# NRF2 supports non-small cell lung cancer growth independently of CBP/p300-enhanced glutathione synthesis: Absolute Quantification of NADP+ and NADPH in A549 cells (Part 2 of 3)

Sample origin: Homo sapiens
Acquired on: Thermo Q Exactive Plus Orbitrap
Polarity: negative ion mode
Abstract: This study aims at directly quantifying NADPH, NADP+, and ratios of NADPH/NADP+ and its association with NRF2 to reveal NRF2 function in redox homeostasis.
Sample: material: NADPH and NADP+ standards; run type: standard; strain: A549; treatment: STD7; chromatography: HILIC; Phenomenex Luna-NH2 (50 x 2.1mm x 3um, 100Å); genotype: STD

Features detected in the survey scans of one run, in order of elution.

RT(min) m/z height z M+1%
0.59 141.033 4.7e4 - -
0.60 311.296 3.0e5 1 21
0.60 344.244 7.2e4 - -
0.60 330.947 5.6e4 - -
0.60 341.269 3.9e4 - -
0.60 141.039 3.1e4 - -
0.60 353.201 3.1e4 - -
0.60 668.926 2.7e4 - -
0.60 132.982 7.1e5 - -
0.60 339.200 6.0e5 1 24
0.60 279.164 6.9e4 - -
0.60 169.977 5.0e4 - -
0.60 377.193 4.7e4 - -
0.60 140.992 3.5e4 - -
0.60 60.993 3.5e4 - -
0.60 71.014 3.4e4 - -
0.60 138.020 3.0e4 - -
0.61 433.141 1.4e5 1 28
0.61 297.280 6.0e4 - -
0.61 166.994 8.9e4 - -
0.61 326.270 5.8e4 - -
0.61 323.257 4.2e4 - -
0.61 61.710 3.5e4 - -
0.62 325.184 1.4e6 1 19
0.62 365.267 9.5e5 1 19
0.62 265.148 4.5e5 1 12
0.62 327.254 4.4e5 1 24
0.62 343.285 2.3e5 1 26
0.62 441.254 2.0e5 1 26
0.62 329.270 2.0e5 - -
0.62 379.252 2.0e5 - -
0.62 316.213 1.2e5 - -
0.62 70.818 1.1e5 - -
0.62 134.048 9.6e4 - -
0.62 351.252 7.9e4 - -
0.62 447.271 6.0e4 - -
0.62 608.970 5.6e4 - -
0.62 118.030 4.9e4 - -
0.62 214.914 4.1e4 - -
0.62 468.286 4.1e4 - -
0.62 186.113 3.3e4 - -
0.62 257.070 2.7e4 - -
0.62 73.030 6.4e5 - -
0.62 286.974 7.3e4 - -
0.62 204.971 5.2e4 - -
0.62 187.098 4.3e4 - -
0.62 214.969 3.1e4 - -
0.62 674.943 2.8e4 - -
0.63 281.249 7.5e5 1 22
0.63 269.249 6.6e5 1 20
0.63 279.233 1.2e5 - -
0.63 176.929 7.2e4 - -
0.63 399.037 7.0e4 - -
0.63 419.239 6.6e4 - -
0.63 404.151 5.9e4 - -
0.63 341.109 5.1e4 - -
0.63 397.108 5.1e4 - -
0.63 200.110 4.9e4 - -
0.63 173.082 3.3e4 - -
0.63 339.290 2.7e4 - -
0.63 337.236 1.3e6 1 21
0.63 297.243 7.0e5 - -
0.63 297.153 6.6e5 1 17
0.63 315.254 3.6e5 1 21
0.63 413.222 2.9e5 1 20
0.63 351.221 2.0e5 - -
0.63 301.238 1.9e5 1 18
0.63 63.810 1.3e5 - -
0.63 141.026 1.2e5 - -
0.63 157.054 9.2e4 - -
0.63 323.221 8.3e4 - -
0.63 495.225 7.1e4 - -
0.63 298.239 5.7e4 - -
0.63 267.233 4.5e4 - -
0.63 352.929 4.1e4 - -
0.64 299.223 6.9e4 - -
0.64 202.993 3.8e4 - -
0.64 102.056 2.8e4 - -
0.64 141.013 6.6e5 - -
0.64 172.081 5.6e5 - -
0.64 253.217 1.4e5 - -
0.64 145.051 3.7e4 - -
0.64 96.978 3.6e4 - -
0.64 144.976 2.6e4 - -
0.65 172.081 5.2e5 - -
0.65 241.217 4.8e5 1 14
0.65 250.145 1.5e5 - -
0.65 298.247 1.3e5 - -
0.65 157.054 8.2e4 - -
0.65 254.091 6.7e4 - -
0.65 272.013 4.8e4 - -
0.65 261.186 4.4e4 - -
0.65 168.016 4.4e4 - -
0.65 585.008 3.9e4 - -
0.65 492.963 3.9e4 - -
0.65 144.025 3.4e4 - -
0.65 227.202 1.4e6 1 16
0.65 269.212 9.7e5 1 17
0.65 447.135 8.6e5 1 23
0.65 141.012 6.2e5 - -
0.65 299.259 5.2e5 1 19
0.65 76.970 3.3e5 - -
0.65 124.002 2.9e5 - -
0.65 141.025 1.9e5 - -
0.65 387.027 1.3e5 - -
0.65 295.227 6.8e4 - -
0.65 368.977 6.8e4 - -
0.65 574.993 5.4e4 - -
0.65 449.151 4.8e4 - -
0.65 299.015 4.3e4 - -
0.65 283.228 4.1e4 - -
0.65 174.112 3.4e4 - -
0.65 234.983 3.3e4 - -
0.66 181.010 1.1e6 1 5
0.66 94.981 8.9e5 - -
0.66 271.228 6.8e5 1 17
0.66 305.023 5.3e5 1 14
0.66 246.981 1.7e5 - -
0.66 283.029 1.3e5 - -
0.66 291.008 1.3e5 - -
0.66 213.186 9.8e4 - -
0.66 311.223 7.9e4 - -
0.66 239.201 3.7e4 - -
0.66 381.009 1.1e6 1 13
0.66 199.170 3.9e5 1 12
0.66 279.160 2.5e5 - -
0.66 155.144 1.3e5 - -
0.66 241.181 1.2e5 - -
0.66 283.192 1.2e5 - -
0.66 207.139 1.0e5 - -
0.66 277.181 1.0e5 - -
0.66 285.207 9.8e4 - -
0.66 251.165 8.7e4 - -
0.66 243.124 8.2e4 - -
0.66 313.239 7.0e4 - -
0.66 325.165 6.9e4 - -
0.66 341.161 6.0e4 - -
0.66 149.995 5.8e4 - -
0.66 225.150 5.1e4 - -
0.66 219.175 5.0e4 - -
0.66 129.006 4.0e4 - -
0.66 257.212 3.1e4 - -
0.67 236.105 8.0e5 1 11
0.67 309.171 6.2e5 1 16
0.67 221.155 6.1e5 1 16
0.67 209.155 2.9e5 - -
0.67 209.095 2.8e5 - -
0.67 295.155 1.7e5 - -
0.67 239.067 1.6e5 - -
0.67 171.139 1.6e5 - -
0.67 241.146 1.6e5 - -
0.67 255.197 1.5e5 - -
0.67 253.145 1.3e5 - -
0.67 220.147 1.3e5 - -
0.67 239.129 1.2e5 - -
0.67 195.139 1.1e5 - -
0.67 235.171 9.0e4 - -
0.67 287.223 8.1e4 - -
0.67 243.197 7.9e4 - -
0.67 281.176 7.4e4 - -
0.67 277.144 7.3e4 - -
0.67 255.124 6.6e4 - -
0.67 200.129 6.0e4 - -
0.67 118.993 5.9e4 - -
0.67 327.218 5.5e4 - -
0.67 173.118 4.7e4 - -
0.67 283.155 4.2e4 - -
0.68 121.030 4.4e5 1 9
0.68 96.960 3.7e5 - -
0.68 157.124 3.0e5 - -
0.68 213.150 2.3e5 - -
0.68 100.946 2.0e5 - -
0.68 143.108 1.7e5 - -
0.68 105.961 1.6e5 - -
0.68 135.021 1.4e5 - -
0.68 194.989 1.1e5 - -
0.68 199.134 9.9e4 - -
0.68 211.134 9.9e4 - -
0.68 215.165 8.1e4 - -
0.68 167.108 7.4e4 - -
0.68 329.234 7.2e4 - -
0.68 137.025 7.2e4 - -
0.68 273.135 6.7e4 - -
0.68 149.987 6.5e4 - -
0.68 162.983 5.9e4 - -
0.68 237.150 5.7e4 - -
0.68 327.181 5.5e4 - -
0.68 225.113 4.6e4 - -
0.68 129.092 4.5e4 - -
0.68 119.025 4.0e4 - -
0.68 98.949 6.1e5 - -
0.68 286.081 4.6e5 - -
0.68 242.176 3.5e5 1 12
0.68 164.003 3.5e5 - -
0.68 249.970 3.4e5 - -
0.68 211.098 2.6e5 - -
0.68 214.051 1.6e5 - -
0.68 107.025 1.5e5 - -
0.68 160.008 1.5e5 - -
0.68 187.018 1.5e5 - -
